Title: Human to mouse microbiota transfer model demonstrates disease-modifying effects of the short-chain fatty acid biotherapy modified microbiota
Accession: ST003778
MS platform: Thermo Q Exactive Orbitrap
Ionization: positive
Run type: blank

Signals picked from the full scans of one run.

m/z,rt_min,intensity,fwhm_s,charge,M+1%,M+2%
204.9014,26.14,1.1e5,72,-,-,-
212.0112,26.15,1.3e5,27,-,-,-
101.0712,26.18,2.1e5,4,-,-,-
126.1028,26.18,2.0e5,14,-,-,-
98.0714,26.18,1.2e5,11,-,-,-
142.0979,26.18,9.9e4,22,-,-,-
212.0158,26.20,1.5e5,23,-,-,-
100.0759,26.22,3.6e5,512,-,-,-
114.9556,26.25,1.2e5,91,-,-,-
212.0576,26.27,4.0e5,9,-,-,-
212.1124,26.28,3.4e5,21,-,-,-
90.5261,26.28,2.2e5,5,-,-,-
102.0341,26.28,1.4e5,6,-,-,-
111.0394,26.28,1.0e5,8,-,-,-
240.8946,26.28,1.0e5,15,-,-,-
277.9504,26.30,1.1e5,67,-,-,-
324.8772,26.30,8.5e4,102,-,-,-
212.1351,26.31,2.8e5,16,-,-,-
132.9662,26.33,1.2e5,72,-,-,-
303.9293,26.39,1.7e5,130,-,-,-
259.9398,26.39,1.7e5,115,-,-,-
130.0503,26.41,2.5e5,478,-,-,-
321.9397,26.48,1.7e5,100,-,-,-
100.0245,26.51,3.4e5,119,-,-,-
428.7968,26.56,1.2e5,33,-,-,-
212.0089,26.59,9.2e4,12,-,-,-
212.0145,26.67,1.5e5,12,-,-,-
212.1469,26.68,8.5e4,26,-,-,-
362.8241,26.70,1.2e5,129,-,-,-
212.1755,26.73,1.9e5,15,-,-,-
212.1816,26.75,9.0e4,12,-,-,-
215.9499,26.76,1.2e5,159,-,-,-
212.1339,26.78,4.4e5,16,-,-,-
116.0022,26.78,4.3e5,378,-,-,-
154.9482,26.78,1.7e5,377,-,-,-
212.0512,26.78,1.4e5,7,-,-,-
280.8874,26.78,1.3e5,142,-,-,-
320.8799,26.80,1.0e5,47,-,-,-
212.1402,26.81,1.4e5,20,-,-,-
212.0096,26.83,9.7e4,13,-,-,-
236.8978,26.86,4.0e5,412,-,-,-
212.0189,26.88,1.3e5,17,-,-,-
136.9503,26.89,2.9e5,453,-,-,-
125.0198,26.91,1.5e5,132,-,-,-
308.8861,26.97,1.3e5,29,-,-,-
342.8615,26.97,8.7e4,33,-,-,-
302.8695,26.99,3.3e5,141,-,-,-
100.0245,27.01,2.8e5,11,-,-,-
220.8880,27.05,1.1e5,7,-,-,-
99.9707,27.07,2.7e5,105,-,-,-
143.0305,27.07,2.4e5,120,-,-,-
310.0759,27.07,2.2e5,8,-,-,-
209.0694,27.07,1.9e5,6,-,-,-
261.1216,27.07,1.9e5,13,-,-,-
257.1587,27.07,1.4e5,5,-,-,-
269.2117,27.07,1.3e5,10,-,-,-
205.0864,27.07,9.2e4,6,-,-,-
193.0954,27.09,4.2e5,7,-,-,-
182.0243,27.09,3.1e5,418,-,-,-
212.9290,27.09,2.7e5,9,-,-,-
166.0506,27.09,2.1e5,10,-,-,-
212.1774,27.09,1.9e5,7,-,-,-
311.1859,27.10,2.4e5,10,-,-,-
332.1862,27.10,1.5e5,8,-,-,-
128.0821,27.10,1.2e5,10,-,-,-
195.0658,27.10,1.2e5,22,-,-,-
328.2122,27.10,1.2e5,11,-,-,-
175.1124,27.10,9.4e4,9,-,-,-
244.1910,27.12,3.9e5,9,-,-,-
159.0083,27.12,2.6e5,145,-,-,-
98.0714,27.12,2.1e5,13,-,-,-
116.0821,27.12,1.9e5,8,-,-,-
133.0975,27.12,1.6e5,12,-,-,-
125.1075,27.12,1.5e5,8,-,-,-
137.0461,27.12,1.3e5,9,-,-,-
144.1135,27.12,1.2e5,8,-,-,-
177.0917,27.12,1.2e5,26,-,-,-
465.2056,27.12,1.0e5,7,-,-,-
295.1909,27.13,4.1e5,9,-,-,-
281.1286,27.13,2.3e5,8,-,-,-
246.2065,27.13,1.5e5,12,-,-,-
262.1440,27.13,1.4e5,12,-,-,-
172.0974,27.13,1.4e5,16,-,-,-
121.0399,27.13,1.3e5,9,-,-,-
117.9815,27.13,1.1e5,15,-,-,-
145.0499,27.13,9.6e4,59,-,-,-
256.1389,27.13,9.2e4,5,-,-,-
309.1665,27.15,4.1e5,10,-,-,-
290.9063,27.15,3.9e5,9,-,-,-
167.0345,27.15,2.6e5,10,-,-,-
168.9987,27.15,2.5e5,9,-,-,-
197.9544,27.15,2.1e5,8,-,-,-
273.0763,27.15,2.0e5,7,-,-,-
212.0177,27.15,2.0e5,16,-,-,-
209.0927,27.15,1.4e5,6,-,-,-
137.0818,27.15,1.3e5,9,-,-,-
121.0651,27.15,1.0e5,8,-,-,-
139.0869,27.15,8.7e4,7,-,-,-
128.1184,27.16,3.6e5,9,-,-,-
117.0661,27.16,3.5e5,15,-,-,-
191.9995,27.16,3.4e5,5,-,-,-
124.0872,27.16,3.1e5,10,-,-,-
352.9091,27.16,2.2e5,6,-,-,-
143.1183,27.16,2.1e5,8,-,-,-
114.0663,27.16,2.1e5,15,-,-,-
275.9318,27.16,2.0e5,9,-,-,-
111.0919,27.16,2.0e5,8,-,-,-
87.0918,27.16,1.8e5,9,-,-,-
297.2425,27.16,1.7e5,10,-,-,-
486.0203,27.16,1.6e5,7,-,-,-
198.9517,27.16,1.5e5,8,-,-,-
293.1748,27.16,1.5e5,7,-,-,-
130.0978,27.16,1.5e5,11,-,-,-
276.9290,27.16,1.4e5,8,-,-,-
204.0360,27.16,1.2e5,8,-,-,-
100.0871,27.16,1.2e5,8,-,-,-
139.1120,27.16,9.7e4,13,-,-,-
143.0706,27.16,9.1e4,14,-,-,-
391.9606,27.18,3.9e5,6,-,-,-
85.0761,27.18,3.4e5,19,-,-,-
140.0822,27.18,3.1e5,10,-,-,-
182.0818,27.18,2.6e5,7,-,-,-
168.0698,27.18,2.5e5,21,-,-,-
145.1339,27.18,2.5e5,7,-,-,-
396.9167,27.18,2.4e5,10,-,-,-
319.1615,27.18,2.2e5,7,-,-,-
162.0553,27.18,1.7e5,7,-,-,-
142.0979,27.18,1.7e5,10,-,-,-
141.1026,27.18,1.5e5,8,-,-,-
270.9762,27.18,1.4e5,5,-,-,-
227.1390,27.18,1.1e5,8,-,-,-
228.1233,27.18,1.0e5,16,-,-,-
196.1063,27.18,9.6e4,33,-,-,-
179.1073,27.19,4.2e5,126,-,-,-
312.9874,27.19,2.6e5,6,-,-,-
136.0219,27.19,2.1e5,26,-,-,-
127.0393,27.19,1.5e5,16,-,-,-
295.9729,27.19,1.5e5,6,-,-,-
148.0606,27.19,1.0e5,5,-,-,-
143.1069,27.21,2.2e5,11,-,-,-
107.9670,27.21,1.6e5,10,-,-,-
86.0601,27.21,1.5e5,10,-,-,-
236.1649,27.21,1.4e5,5,-,-,-
469.9393,27.21,1.4e5,6,-,-,-
183.1023,27.21,1.3e5,7,-,-,-
170.1291,27.21,1.1e5,7,-,-,-
152.0710,27.21,1.1e5,15,-,-,-
215.0946,27.23,4.0e5,112,-,-,-
212.1123,27.23,3.8e5,21,-,-,-
154.0866,27.23,1.7e5,13,-,-,-
400.8873,27.24,3.4e5,6,-,-,-
114.0552,27.24,1.8e5,13,-,-,-
297.1606,27.24,1.7e5,7,-,-,-
107.0705,27.24,1.7e5,12,-,-,-
314.9831,27.24,1.6e5,6,-,-,-
190.1444,27.26,2.4e5,22,-,-,-
293.2236,27.26,1.9e5,7,-,-,-
99.0554,27.26,1.7e5,12,-,-,-
125.0963,27.26,1.6e5,7,-,-,-
88.0758,27.27,3.8e5,35,-,-,-
153.0913,27.27,2.3e5,8,-,-,-
128.1072,27.27,2.1e5,6,-,-,-
158.0815,27.27,2.1e5,10,-,-,-
310.2425,27.27,2.1e5,6,-,-,-
185.1544,27.27,1.7e5,7,-,-,-
119.0857,27.27,1.3e5,16,-,-,-
453.2393,27.29,4.1e5,8,-,-,-
227.1524,27.29,4.0e5,6,-,-,-
261.1603,27.29,3.7e5,10,-,-,-
343.3090,27.29,3.3e5,8,-,-,-
132.1022,27.29,2.3e5,21,-,-,-
169.0975,27.29,2.1e5,8,-,-,-
135.1019,27.32,2.6e5,10,-,-,-
160.0971,27.35,3.0e5,9,-,-,-
126.0552,27.35,2.5e5,19,-,-,-
198.1496,27.37,3.0e5,12,-,-,-
303.2077,27.38,4.5e5,17,-,-,-
445.9174,27.38,3.4e5,8,-,-,-
181.1226,27.38,2.9e5,11,-,-,-
215.1651,27.38,2.9e5,14,-,-,-
195.1391,27.38,2.8e5,8,-,-,-
165.1024,27.38,2.7e5,6,-,-,-
287.2220,27.40,4.3e5,17,-,-,-
428.8911,27.40,4.3e5,15,-,-,-
250.1191,27.40,3.8e5,16,-,-,-
233.1906,27.40,3.6e5,6,-,-,-
288.2535,27.41,3.8e5,15,-,-,-
254.2482,27.41,3.2e5,12,-,-,-
212.1287,27.43,4.3e5,9,-,-,-
153.1278,27.43,3.6e5,16,-,-,-
163.1121,27.43,3.0e5,15,-,-,-
340.8295,27.44,4.2e5,9,-,-,-
130.9669,27.44,3.8e5,10,-,-,-
211.1703,27.44,3.1e5,22,-,-,-
219.1385,27.46,4.3e5,8,-,-,-
92.0427,27.46,3.5e5,33,-,-,-
204.1389,27.46,3.3e5,10,-,-,-
178.1236,27.46,3.1e5,8,-,-,-
112.0872,27.47,3.9e5,10,-,-,-
151.1120,27.47,3.9e5,18,-,-,-
316.2855,27.49,4.1e5,20,-,-,-
169.1341,27.49,3.9e5,9,-,-,-
193.1341,27.50,4.5e5,30,-,-,-
130.0866,27.50,4.5e5,52,-,-,-
198.1493,27.50,4.3e5,8,-,-,-
205.0866,27.50,4.3e5,20,-,-,-
111.1170,27.50,4.2e5,22,-,-,-
255.2321,27.50,4.2e5,13,-,-,-
199.1805,27.50,4.0e5,10,-,-,-
186.1494,27.50,3.6e5,14,-,-,-
356.2797,27.50,3.6e5,10,-,-,-
279.0948,27.52,3.6e5,6,-,-,-
109.1014,27.53,4.5e5,28,-,-,-
272.2349,27.53,3.2e5,7,-,-,-
235.1807,27.55,4.4e5,8,-,-,-
118.0655,27.55,2.6e5,6,-,-,-
128.1072,27.56,4.0e5,16,-,-,-
113.0711,27.58,4.2e5,32,-,-,-
85.1270,27.58,3.4e5,44,-,-,-
210.1495,27.63,3.9e5,39,-,-,-
131.1184,27.63,3.2e5,7,-,-,-
186.1495,27.64,4.5e5,6,-,-,-
566.4285,27.64,4.2e5,25,-,-,-
139.0182,27.66,4.3e5,16,-,-,-
138.0918,27.66,3.2e5,14,-,-,-
179.1074,27.67,3.1e5,9,-,-,-
143.1182,27.69,4.0e5,15,-,-,-
243.1710,27.69,2.8e5,7,-,-,-
235.0811,27.70,3.9e5,20,-,-,-
276.1842,27.70,3.7e5,12,-,-,-
214.1003,27.72,3.5e5,32,-,-,-
226.2002,27.75,4.3e5,9,-,-,-
229.2004,27.75,3.8e5,12,-,-,-
117.0700,27.75,3.0e5,14,-,-,-
250.1191,27.76,4.0e5,19,-,-,-
136.0761,27.76,3.6e5,12,-,-,-
157.1341,27.76,3.1e5,6,-,-,-
186.1495,27.78,3.0e5,9,-,-,-
188.1287,27.81,2.4e5,7,-,-,-
310.2429,27.84,3.4e5,27,-,-,-
152.0709,27.86,2.8e5,11,-,-,-
156.1136,27.86,2.5e5,9,-,-,-
498.3191,27.87,3.3e5,16,-,-,-
235.1703,27.87,3.0e5,6,-,-,-
388.2524,27.87,2.9e5,7,-,-,-
129.0661,27.87,2.6e5,13,-,-,-
343.2946,27.89,4.0e5,8,-,-,-
193.0972,27.89,3.9e5,13,-,-,-
150.0918,27.89,3.9e5,15,-,-,-
316.2861,27.89,3.4e5,6,-,-,-
241.1552,27.90,3.2e5,11,-,-,-
464.3348,27.90,2.5e5,11,-,-,-
190.1081,27.90,2.5e5,5,-,-,-
136.0762,27.92,2.4e5,11,-,-,-
255.1341,27.93,3.9e5,7,-,-,-
89.0711,27.93,3.0e5,19,-,-,-
353.2068,27.95,4.3e5,29,-,-,-
179.0643,27.95,2.5e5,18,-,-,-
404.2342,27.96,3.5e5,14,-,-,-
143.0400,27.98,2.7e5,6,-,-,-
274.9105,27.99,3.1e5,11,-,-,-
182.1542,27.99,2.7e5,16,-,-,-
165.0662,28.01,4.4e5,32,-,-,-
123.0405,28.01,3.6e5,20,-,-,-
243.2069,28.01,3.2e5,10,-,-,-
210.1856,28.01,3.1e5,11,-,-,-
141.1142,28.01,2.7e5,7,-,-,-
183.0806,28.03,2.6e5,9,-,-,-
154.0865,28.03,2.0e5,6,-,-,-
256.1548,28.04,3.4e5,14,-,-,-
224.1862,28.06,3.1e5,5,-,-,-
195.1024,28.06,2.7e5,15,-,-,-
202.9221,28.07,3.6e5,19,-,-,-
453.5991,28.07,2.8e5,6,-,-,-
227.1568,28.10,4.4e5,6,-,-,-
340.1043,28.10,3.9e5,13,-,-,-
198.1495,28.10,2.9e5,10,-,-,-
374.2375,28.10,2.8e5,5,-,-,-
212.1761,28.10,2.0e5,10,-,-,-
142.1230,28.12,3.5e5,23,-,-,-
158.1181,28.12,3.2e5,32,-,-,-
173.1369,28.12,3.1e5,20,-,-,-
166.0884,28.13,3.2e5,21,-,-,-
326.2815,28.13,3.0e5,13,-,-,-
157.0975,28.13,2.7e5,7,-,-,-
162.0767,28.15,2.7e5,23,-,-,-
461.8569,28.16,3.1e5,7,-,-,-
109.1013,28.16,2.8e5,17,-,-,-
276.1841,28.16,2.1e5,7,-,-,-
173.1289,28.18,2.9e5,8,-,-,-
250.1192,28.20,4.3e5,12,-,-,-
275.1758,28.20,4.0e5,6,-,-,-
156.1135,28.20,3.9e5,28,-,-,-
370.2332,28.20,2.4e5,9,-,-,-
255.1341,28.21,3.4e5,25,-,-,-
295.2382,28.21,2.6e5,10,-,-,-
393.3126,28.23,4.0e5,19,-,-,-
299.2593,28.23,3.8e5,22,-,-,-
703.5021,28.23,3.6e5,6,-,-,-
316.2856,28.23,2.7e5,19,-,-,-
340.4147,28.24,2.9e5,6,-,-,-
243.2070,28.26,3.7e5,15,-,-,-
464.3343,28.26,3.7e5,19,-,-,-
218.1545,28.26,2.9e5,18,-,-,-
338.3416,28.26,2.6e5,24,-,-,-
210.1858,28.26,2.3e5,15,-,-,-
95.0605,28.27,3.8e5,31,-,-,-
130.9669,28.27,3.7e5,31,-,-,-
253.1921,28.27,3.0e5,19,-,-,-
208.1704,28.27,2.8e5,19,-,-,-
272.2595,28.27,2.3e5,9,-,-,-
214.1807,28.27,2.2e5,24,-,-,-
526.0684,28.29,4.1e5,18,-,-,-
89.0711,28.29,3.4e5,62,-,-,-
210.1495,28.29,2.3e5,26,-,-,-
227.1388,28.30,4.1e5,9,-,-,-
247.1803,28.30,2.4e5,19,-,-,-
169.8766,28.30,2.3e5,19,-,-,-
498.3431,28.32,4.1e5,10,-,-,-
340.4287,28.32,3.7e5,4,-,-,-
243.1708,28.32,2.7e5,23,-,-,-
143.0400,28.32,2.4e5,26,-,-,-
454.8493,28.33,4.5e5,13,-,-,-
197.1293,28.33,2.4e5,9,-,-,-
462.8515,28.35,2.0e5,7,-,-,-
343.2942,28.36,4.1e5,7,-,-,-
227.1314,28.36,3.4e5,9,-,-,-
453.2591,28.38,3.5e5,13,-,-,-
154.1231,28.38,2.8e5,9,-,-,-
340.7057,28.38,2.4e5,15,-,-,-
254.1754,28.38,2.4e5,22,-,-,-
214.1003,28.38,2.2e5,16,-,-,-
182.1181,28.38,2.1e5,7,-,-,-
191.1647,28.38,2.0e5,9,-,-,-
172.1166,28.40,2.8e5,14,-,-,-
162.0766,28.40,2.3e5,18,-,-,-
461.8562,28.41,3.1e5,7,-,-,-
294.2071,28.41,2.7e5,20,-,-,-
340.4182,28.43,2.6e5,9,-,-,-
113.0712,28.43,2.5e5,36,-,-,-
340.4275,28.44,3.0e5,15,-,-,-
226.1807,28.44,2.4e5,18,-,-,-
169.0338,28.44,1.3e5,7,-,-,-
145.1339,28.44,1.3e5,12,-,-,-
162.9297,28.44,1.1e5,8,-,-,-
111.0555,28.46,2.8e5,18,-,-,-
136.0760,28.46,1.5e5,15,-,-,-
130.1230,28.46,1.4e5,10,-,-,-
170.1181,28.47,2.9e5,22,-,-,-
370.2333,28.47,2.0e5,12,-,-,-
250.0517,28.47,1.8e5,38,-,-,-
235.1700,28.47,1.5e5,6,-,-,-
498.3428,28.49,2.3e5,17,-,-,-
319.0551,28.49,2.3e5,74,-,-,-
193.1340,28.49,1.9e5,14,-,-,-
224.1653,28.49,1.6e5,9,-,-,-
130.0867,28.50,2.4e5,28,-,-,-
235.0810,28.50,2.1e5,17,-,-,-
158.0968,28.50,2.0e5,9,-,-,-
145.0976,28.50,1.7e5,11,-,-,-
574.9888,28.50,1.7e5,10,-,-,-
118.0654,28.50,1.4e5,11,-,-,-
145.9858,28.52,2.1e5,8,-,-,-
137.0713,28.52,2.1e5,18,-,-,-
243.2071,28.52,1.7e5,9,-,-,-
165.0486,28.54,2.9e5,22,-,-,-
110.0714,28.54,2.4e5,7,-,-,-
139.0504,28.54,2.4e5,21,-,-,-
128.0821,28.54,2.4e5,14,-,-,-
131.1183,28.54,2.2e5,20,-,-,-
182.1183,28.54,1.8e5,10,-,-,-
292.1907,28.54,1.5e5,9,-,-,-
126.0666,28.54,1.5e5,5,-,-,-
122.0716,28.55,2.2e5,14,-,-,-
272.2592,28.55,2.0e5,10,-,-,-
226.2002,28.55,1.9e5,9,-,-,-
469.3396,28.55,1.9e5,11,-,-,-
217.1591,28.55,1.7e5,8,-,-,-
124.0396,28.57,1.9e5,11,-,-,-
173.1654,28.57,1.3e5,9,-,-,-
128.9490,28.57,9.5e4,11,-,-,-
253.1797,28.58,1.5e5,10,-,-,-
399.2519,28.58,1.5e5,7,-,-,-
310.2011,28.58,1.5e5,11,-,-,-
219.1750,28.58,1.3e5,9,-,-,-
268.1912,28.58,1.2e5,10,-,-,-
256.2640,28.58,1.1e5,13,-,-,-
248.1648,28.58,1.1e5,8,-,-,-
340.8175,28.60,1.6e5,6,-,-,-
374.2375,28.60,1.6e5,34,-,-,-
208.1704,28.60,1.3e5,23,-,-,-
210.1129,28.60,1.0e5,9,-,-,-
235.1193,28.60,9.8e4,9,-,-,-
233.9154,28.61,1.6e5,6,-,-,-
168.1136,28.61,8.5e4,7,-,-,-
166.0507,28.63,1.2e5,25,-,-,-
254.1753,28.63,1.1e5,9,-,-,-
210.1859,28.63,1.0e5,11,-,-,-
211.1082,28.63,9.9e4,13,-,-,-
106.0863,28.63,9.2e4,8,-,-,-
